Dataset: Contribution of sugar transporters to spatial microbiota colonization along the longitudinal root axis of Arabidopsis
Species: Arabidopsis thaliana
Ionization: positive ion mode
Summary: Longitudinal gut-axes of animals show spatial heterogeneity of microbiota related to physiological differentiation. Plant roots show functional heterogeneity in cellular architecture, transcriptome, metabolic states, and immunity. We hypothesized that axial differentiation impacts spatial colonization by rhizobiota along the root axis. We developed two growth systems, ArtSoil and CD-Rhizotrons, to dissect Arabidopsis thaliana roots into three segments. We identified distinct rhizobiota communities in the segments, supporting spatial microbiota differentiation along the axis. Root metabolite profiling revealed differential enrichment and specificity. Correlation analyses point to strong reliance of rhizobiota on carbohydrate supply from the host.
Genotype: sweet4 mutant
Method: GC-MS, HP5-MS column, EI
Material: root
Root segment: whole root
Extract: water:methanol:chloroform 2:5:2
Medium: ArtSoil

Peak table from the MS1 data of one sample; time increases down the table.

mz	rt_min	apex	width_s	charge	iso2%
140.0	5.33	1.9e4	1	1	-
120.0	5.33	1.5e4	1	-	-
220.1	5.33	7.6e3	1	-	-
112.0	5.33	3.3e3	2	-	-
198.0	5.33	2.7e3	1	-	-
143.0	5.33	2.7e4	1	-	-
152.0	5.34	2.7e3	1	1	-
90.0	5.36	7.7e3	1	-	-
81.0	5.36	2.1e4	1	1	12
157.0	5.36	1.9e4	1	-	-
119.0	5.36	1.6e4	1	-	-
104.0	5.36	1.4e4	2	-	-
177.1	5.36	1.4e4	1	1	10
123.0	5.36	1.3e4	1	-	-
216.1	5.36	1.3e4	1	1	10
125.0	5.36	1.1e4	1	-	-
156.0	5.36	9.2e3	1	-	-
137.0	5.36	8.6e3	1	1	-
105.0	5.36	7.3e3	2	-	-
61.0	5.36	6.7e3	2	-	-
96.0	5.36	6.7e3	1	-	-
87.0	5.36	6.3e3	2	-	-
231.0	5.36	6.0e3	1	1	6
124.0	5.36	5.3e3	1	-	-
102.0	5.36	3.6e3	2	-	-
181.0	5.36	3.5e3	1	1	-
111.0	5.36	3.3e3	2	-	-
117.0	5.37	7.5e3	3	-	-
115.0	5.38	3.8e3	4	-	-
66.0	5.38	2.1e4	2	-	-
133.0	5.38	1.4e4	3	-	-
101.0	5.38	6.1e3	9	-	-
150.0	5.38	3.3e3	3	-	-
207.0	5.40	1.0e4	2	1	13
251.0	5.40	2.9e3	1	-	-
265.0	5.40	9.5e3	1	1	23
205.0	5.40	8.3e3	1	1	-
248.9	5.40	5.8e3	1	1	-
263.1	5.41	2.1e4	1	1	-
159.1	5.41	8.6e3	2	-	-
